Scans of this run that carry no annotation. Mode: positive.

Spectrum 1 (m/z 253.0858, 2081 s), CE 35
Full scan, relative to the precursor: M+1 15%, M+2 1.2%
129.1503:101 151.0643:999 225.1617:64 238.2075:135 239.1994:56

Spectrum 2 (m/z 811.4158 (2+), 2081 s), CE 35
666.4892:95 680.3634:490 722.8994:146 736.9285:999 737.9057:44 788.3997:110 789.0269:43 793.9608:69 1066.5181:71 1164.4918:68 1165.4445:146 1166.3884:42 1222.5632:70

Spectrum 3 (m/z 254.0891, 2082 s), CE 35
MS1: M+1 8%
103.0454:60 130.1418:42 151.1749:999 152.1021:830 153.0366:67 168.1052:68 169.0557:101 198.2037:143 224.1387:67 225.1410:58 226.2175:166 239.0437:141 240.0629:136

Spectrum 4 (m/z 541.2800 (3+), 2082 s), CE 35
491.3631:123 509.7518:90 525.5215:58 680.0430:45 736.4940:999

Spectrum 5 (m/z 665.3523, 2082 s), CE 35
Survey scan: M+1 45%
503.3605:999 647.3303:53

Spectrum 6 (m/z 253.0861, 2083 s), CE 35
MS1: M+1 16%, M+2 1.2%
129.0907:95 151.0895:999 152.1832:49 225.1003:143 234.9855:74 238.1990:159 239.1399:131

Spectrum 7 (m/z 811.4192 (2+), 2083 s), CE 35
665.7407:43 666.5136:161 680.2680:657 681.0840:160 722.5084:61 723.1235:133 728.3964:66 736.7801:999 737.4868:367 788.4750:273 793.6592:97 794.3718:43 802.0717:62 995.4363:43 1065.4611:48 1066.4766:90 1164.5760:106 1165.5090:190 1166.4712:62 1222.5128:102 1223.5468:42

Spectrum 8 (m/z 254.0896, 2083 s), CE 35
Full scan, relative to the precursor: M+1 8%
129.1624:67 130.1203:140 151.0694:999 152.0992:994 153.0321:50 186.1856:64 226.2007:191 239.0571:249 240.1558:50

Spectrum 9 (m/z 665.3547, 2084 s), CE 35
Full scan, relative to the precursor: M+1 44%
503.3209:999 629.4238:46 647.2134:45

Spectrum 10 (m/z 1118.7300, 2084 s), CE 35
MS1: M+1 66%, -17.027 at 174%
666.4061:344 870.2882:460 909.4160:495 956.3074:156 968.9738:418 1061.7386:591 1100.5209:192 1101.6047:999

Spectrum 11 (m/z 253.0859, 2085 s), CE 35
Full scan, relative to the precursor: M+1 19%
103.1325:62 129.1688:74 151.0990:999 152.0592:62 225.1705:106 238.0162:126 239.1670:65

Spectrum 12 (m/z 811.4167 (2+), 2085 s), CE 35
666.2363:119 667.0003:46 680.2252:430 680.9311:125 722.9703:149 728.5723:55 736.3124:145 736.9612:999 737.8901:54 788.5072:220 793.6352:133 1065.3662:44 1066.5723:75 1164.6561:79 1165.5544:130 1166.5027:65 1222.5159:69

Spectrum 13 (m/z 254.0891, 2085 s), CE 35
129.0769:82 130.0665:109 151.0205:999 152.1298:618 226.0651:134 238.9545:296 240.1681:65

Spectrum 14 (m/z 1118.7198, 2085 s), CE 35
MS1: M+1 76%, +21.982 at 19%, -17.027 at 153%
731.1191:323 765.4490:190 909.3080:293 951.4590:244 1006.8689:999 1082.4985:683 1101.0881:78

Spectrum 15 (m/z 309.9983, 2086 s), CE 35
176.9718:41 202.0836:73 203.9788:191 208.0732:49 209.1419:53 243.9709:266 246.0414:557 247.0929:54 267.9215:429 281.9582:999

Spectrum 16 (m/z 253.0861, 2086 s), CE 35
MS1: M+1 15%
103.0853:75 129.0499:105 151.1519:999 152.0634:113 167.2081:50 225.2253:85 238.1221:204

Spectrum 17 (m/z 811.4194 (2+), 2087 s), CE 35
666.4029:155 680.3237:491 681.0401:122 722.7941:105 723.5416:61 736.7684:999 737.4753:305 788.5179:230 793.6280:106 802.1530:45 995.4957:47 1066.5509:65 1164.4832:79 1165.5229:191 1166.5378:67 1222.4919:76

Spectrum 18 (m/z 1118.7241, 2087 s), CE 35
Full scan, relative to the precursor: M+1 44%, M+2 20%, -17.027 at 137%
445.0537:338 537.0321:246 648.2722:203 663.4498:999 665.1069:308 890.0908:376 1058.8204:646 1110.3916:615

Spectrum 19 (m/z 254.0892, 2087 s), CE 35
103.0903:51 151.0611:845 152.0357:999 152.9300:46 198.1978:52 226.0184:126 239.0402:168 240.0646:52

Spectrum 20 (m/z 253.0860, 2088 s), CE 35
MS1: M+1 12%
129.1079:46 151.0251:999 179.1437:70 194.2114:43 225.1525:157 238.2210:171

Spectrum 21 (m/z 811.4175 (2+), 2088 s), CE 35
666.4543:104 680.1985:423 681.0204:123 723.0099:167 728.0458:79 736.7692:999 737.4359:289 738.0959:42 788.2691:127 789.0223:63 793.2622:63 794.0225:90 802.1202:48 995.4748:43 1066.5273:75 1164.5103:77 1165.4834:198 1166.5051:72 1221.6864:48 1222.6039:94

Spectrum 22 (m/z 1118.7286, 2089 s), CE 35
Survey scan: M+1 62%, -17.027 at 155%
473.2515:231 487.3216:896 560.2955:209 646.2217:230 681.4637:314 803.3235:282 849.5093:519 863.7078:250 938.5032:427 989.8240:327 1045.1298:303 1100.4626:999

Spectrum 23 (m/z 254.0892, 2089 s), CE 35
116.0318:42 123.9864:56 129.0979:81 151.0689:999 152.0488:844 155.0651:82 156.0722:41 167.0837:51 180.1444:57 197.1617:76 198.2359:135 226.0744:114 239.0527:246 240.1047:76

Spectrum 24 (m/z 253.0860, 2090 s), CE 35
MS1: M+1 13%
129.0780:94 151.0776:999 152.1545:55 167.0948:45 185.1068:53 197.0948:146 225.2760:135 235.2972:71 238.1913:246 239.0460:94

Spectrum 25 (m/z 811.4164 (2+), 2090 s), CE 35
666.2316:138 666.9589:47 680.1758:602 681.0469:198 722.7787:137 723.6152:49 736.7141:999 737.4415:357 788.3088:211 789.1224:82 793.7857:133 802.2101:72 995.4763:54 1065.4790:43 1066.4503:81 1164.4233:78 1165.4542:225 1166.5627:93 1221.4281:51 1222.4679:85

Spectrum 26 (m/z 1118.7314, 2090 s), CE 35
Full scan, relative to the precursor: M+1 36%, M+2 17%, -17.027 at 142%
501.3346:703 511.1829:125 666.2946:385 672.1359:736 795.0303:115 876.6846:175 907.9882:313 938.4916:185 956.1403:514 963.2650:995 992.0852:882 1100.6838:999

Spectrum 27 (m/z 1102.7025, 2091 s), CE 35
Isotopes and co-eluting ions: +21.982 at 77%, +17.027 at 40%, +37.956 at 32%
339.1903:89 372.3024:45 485.3214:137 486.2767:265 487.3524:63 607.3956:88 608.3707:86 647.2756:215 648.3232:305 665.2433:808 666.3285:999 745.3027:41 746.4174:55 860.0542:44 891.4855:42 892.3914:112 893.2694:53 971.4198:69 989.3774:117 1044.0062:110 1044.6309:225 1084.5981:434

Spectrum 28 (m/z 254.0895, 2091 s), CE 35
120.1617:46 130.1562:126 136.9510:46 151.0611:999 152.1044:922 170.1069:110 183.1173:65 186.2027:55 198.1117:160 225.7441:135 236.1382:81 239.0628:233

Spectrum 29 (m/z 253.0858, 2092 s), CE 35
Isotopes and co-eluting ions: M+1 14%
129.1034:53 150.9920:999 152.0017:71 184.8720:56 197.1078:41 238.1069:208

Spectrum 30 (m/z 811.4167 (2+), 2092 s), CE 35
666.2383:163 667.0346:44 680.3507:607 722.8138:137 723.5704:58 736.7711:999 737.4752:358 788.3556:215 789.0966:67 793.6149:100 1065.4928:41 1066.5061:88 1164.3281:74 1165.4680:180 1166.4509:55 1221.4978:41 1222.6089:95

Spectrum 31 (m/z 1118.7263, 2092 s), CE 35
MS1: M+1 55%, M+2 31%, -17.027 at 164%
610.1212:979 647.7888:256 665.2303:999 666.2548:209 681.1047:732 762.5045:623 813.4498:449 869.6204:166 921.2092:422 955.8839:224 964.7706:819 1054.5549:646

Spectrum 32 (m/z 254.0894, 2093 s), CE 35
103.1262:69 129.1289:56 129.9881:87 151.0965:673 152.1430:999 153.0407:62 198.0671:82 226.1739:179 236.2845:50 239.2887:170

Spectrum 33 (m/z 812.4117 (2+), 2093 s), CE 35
666.7070:113 667.3820:128 680.3083:262 681.2386:619 682.0605:106 723.1468:72 724.0292:128 728.4346:74 737.1993:836 737.9707:999 789.4323:329 794.2649:61 794.9423:125 1066.5624:57 1067.6199:86 1165.5763:132 1166.5850:161 1167.5815:146 1222.6278:46 1223.6313:56 1224.5840:71

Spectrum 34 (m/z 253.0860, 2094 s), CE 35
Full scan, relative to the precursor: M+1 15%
129.1062:48 151.1201:999 169.1501:42 197.2465:49 238.2202:137

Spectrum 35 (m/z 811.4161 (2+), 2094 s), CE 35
666.5212:109 680.2659:503 680.9606:159 723.1106:120 728.1230:72 736.7678:999 737.5075:346 788.5053:231 793.6513:128 802.1025:43 1065.3965:50 1066.4177:87 1164.5033:59 1165.5013:199 1166.5649:63 1222.4958:84

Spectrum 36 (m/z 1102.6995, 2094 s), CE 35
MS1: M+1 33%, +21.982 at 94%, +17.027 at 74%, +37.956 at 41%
339.2679:82 485.2240:143 486.2480:195 515.1857:75 607.3017:121 608.4164:127 647.2629:225 648.2170:311 665.2445:673 666.2902:999 835.4463:69 875.4095:66 892.4130:207 893.4425:92 971.3568:64 989.1011:64 1044.4014:321 1084.4915:610

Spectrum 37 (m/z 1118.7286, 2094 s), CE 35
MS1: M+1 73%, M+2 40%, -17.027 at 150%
501.2931:522 636.2329:619 779.6201:486 860.3842:718 875.7916:620 890.2057:523 960.1514:980 987.7324:999 1100.6945:365

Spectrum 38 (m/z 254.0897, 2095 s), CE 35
129.1262:99 150.9707:999 152.1145:853 153.1092:48 170.2012:42 198.0717:82 226.2072:182 239.2269:235 240.0999:158

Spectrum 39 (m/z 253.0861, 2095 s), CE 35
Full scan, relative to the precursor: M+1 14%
103.1210:52 129.1235:166 151.0455:999 152.0745:75 179.1151:60 197.1909:60 225.2289:121 226.1219:55 238.1657:155 239.0452:84

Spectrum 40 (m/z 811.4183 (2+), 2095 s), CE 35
666.2194:99 680.2041:391 680.9677:178 722.9282:138 736.9291:999 738.0148:49 788.2818:121 788.9603:70 793.7975:86 1065.4246:40 1066.3826:51 1164.5288:47 1165.4757:120 1166.5244:52 1222.6578:65

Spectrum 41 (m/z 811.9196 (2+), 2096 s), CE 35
666.2475:71 666.8879:68 680.1667:206 680.9534:376 722.6834:46 723.4762:99 736.6864:258 737.4699:999 738.5092:48 788.9918:266 793.8227:51 794.4843:94 1065.5217:47 1066.5188:47 1164.4843:73 1165.4955:90 1166.4939:119 1223.5742:45

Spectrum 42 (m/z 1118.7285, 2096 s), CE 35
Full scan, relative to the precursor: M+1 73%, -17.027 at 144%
665.2249:228 733.4662:162 745.2841:999 763.4741:556 795.5251:210 838.4719:336 956.5010:722 1060.5157:632 1100.1975:246

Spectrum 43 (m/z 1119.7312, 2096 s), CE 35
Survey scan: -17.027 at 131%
615.1250:186 740.0799:241 798.1582:270 877.6005:999 1008.3657:187

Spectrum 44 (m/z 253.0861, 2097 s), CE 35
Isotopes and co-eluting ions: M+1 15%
129.0703:101 151.1565:999 197.1446:55 225.2651:104 238.1467:221

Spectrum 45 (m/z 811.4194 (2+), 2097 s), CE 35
666.4625:112 680.2228:509 681.0057:136 722.9440:151 728.0844:66 736.7381:999 737.4605:324 788.2568:132 789.0133:91 793.6141:113 1065.4551:59 1066.4061:78 1164.4967:88 1165.5266:189 1166.5922:60 1222.4961:85

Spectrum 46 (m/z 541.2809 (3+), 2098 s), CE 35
491.3848:130 497.8432:57 509.7398:85 525.9046:68 736.5189:999

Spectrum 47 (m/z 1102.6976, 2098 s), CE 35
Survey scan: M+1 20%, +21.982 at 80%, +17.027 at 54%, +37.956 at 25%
339.1978:42 485.3366:198 486.2537:152 487.2365:41 504.2115:51 505.4418:48 599.3118:72 607.3972:48 608.3342:81 633.3881:44 647.2734:178 648.2451:305 665.2556:549 666.3130:999 892.0468:45 893.1238:113 971.3013:100 989.5653:55 1044.4573:221 1084.5924:427

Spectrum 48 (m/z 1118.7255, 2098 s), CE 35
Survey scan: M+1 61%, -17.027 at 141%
324.2829:166 412.3337:190 481.7974:449 681.1710:999 682.7136:98 986.1819:453 1081.6418:241 1082.9987:172 1100.4695:432

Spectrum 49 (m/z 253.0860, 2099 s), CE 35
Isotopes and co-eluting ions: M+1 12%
129.0231:85 130.1634:41 151.0276:999 152.0913:101 225.1633:41 238.2185:77 239.0426:43

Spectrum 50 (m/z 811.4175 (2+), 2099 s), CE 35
666.3704:185 679.8894:195 680.6557:571 722.8085:192 723.5573:40 728.0635:72 736.7615:999 737.4828:335 788.5317:255 793.4061:69 794.1204:66 802.0488:42 995.4427:40 1065.4740:50 1066.4921:92 1164.5073:87 1165.4908:186 1166.5399:55 1222.4865:85

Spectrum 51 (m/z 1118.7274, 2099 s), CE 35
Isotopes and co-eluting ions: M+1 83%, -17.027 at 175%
407.1064:197 606.0134:478 665.2181:96 680.1426:334 706.8173:384 739.1724:216 773.5482:427 823.0629:250 956.4784:683 974.7068:321 1060.5326:390 1100.6133:999

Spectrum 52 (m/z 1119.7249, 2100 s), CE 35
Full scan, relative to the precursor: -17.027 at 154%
947.8347:999 989.3533:955 1061.1396:740 1087.6742:830 1089.6785:408

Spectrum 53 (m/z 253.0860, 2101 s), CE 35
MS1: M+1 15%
129.1292:98 151.0648:999 169.2034:47 225.2842:87 238.1544:138 244.2895:42

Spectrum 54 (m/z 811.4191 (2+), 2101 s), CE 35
666.2502:112 666.9238:58 680.3643:562 722.9638:192 736.8317:999 737.5646:273 788.5138:207 793.6404:115 802.0974:48 1065.5142:56 1066.4875:59 1164.6521:84 1165.6111:219 1166.6896:62 1221.8291:41 1222.6359:59

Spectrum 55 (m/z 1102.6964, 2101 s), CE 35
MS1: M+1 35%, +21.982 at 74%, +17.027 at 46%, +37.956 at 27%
339.1437:113 485.2324:243 486.2651:265 487.3029:75 607.2694:121 608.3582:80 633.3455:54 647.3661:313 648.3555:312 665.2632:678 666.2905:999 835.1892:49 876.2871:45 892.3646:205 893.2484:134 971.4625:94 989.3578:115 1043.5259:41 1044.4426:230 1074.3948:47 1084.0029:103 1084.6255:459

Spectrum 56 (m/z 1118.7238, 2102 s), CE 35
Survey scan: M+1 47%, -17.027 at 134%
486.2905:150 624.5298:509 666.0730:999 682.3684:250 700.4755:381 987.7695:899 1086.2205:276 1100.8938:931

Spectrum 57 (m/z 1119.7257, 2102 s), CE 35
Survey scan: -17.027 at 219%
621.4370:498 903.1593:156 988.7300:999 997.5468:253 1037.4397:833 1060.3115:490 1083.2933:490

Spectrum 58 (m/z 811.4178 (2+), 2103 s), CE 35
665.9423:47 666.5631:108 679.9644:176 680.5769:393 681.5333:41 722.9446:160 727.7256:40 736.7961:999 737.5598:304 788.5143:233 793.2730:46 793.9986:101 802.1688:41 995.4780:56 1065.4463:46 1066.4758:83 1164.4586:84 1165.5288:202 1166.4934:60 1222.5015:99

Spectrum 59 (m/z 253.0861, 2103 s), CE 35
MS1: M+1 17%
129.0726:126 151.1058:999 152.0989:64 155.1449:43 197.1472:107 225.1753:190 238.2131:215

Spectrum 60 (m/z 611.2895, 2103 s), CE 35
195.0199:138 196.1466:68 197.1405:54 236.1030:44 237.2115:44 365.4118:76 366.3218:80 367.3232:99 368.3268:49 369.2956:59 370.2905:98 397.1911:330 398.2324:616 399.2383:850 436.1734:85 437.1486:67 438.3009:115 448.2676:200 449.2047:562 450.2347:999 579.1873:440 593.2425:44

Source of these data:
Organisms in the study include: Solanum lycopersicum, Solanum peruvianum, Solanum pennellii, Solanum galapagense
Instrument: LTQ-FT (Thermo Fisher Scientific)
Sample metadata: tissue: fruit; cultivar: LA0372; organism: Solanum peruvianum
Data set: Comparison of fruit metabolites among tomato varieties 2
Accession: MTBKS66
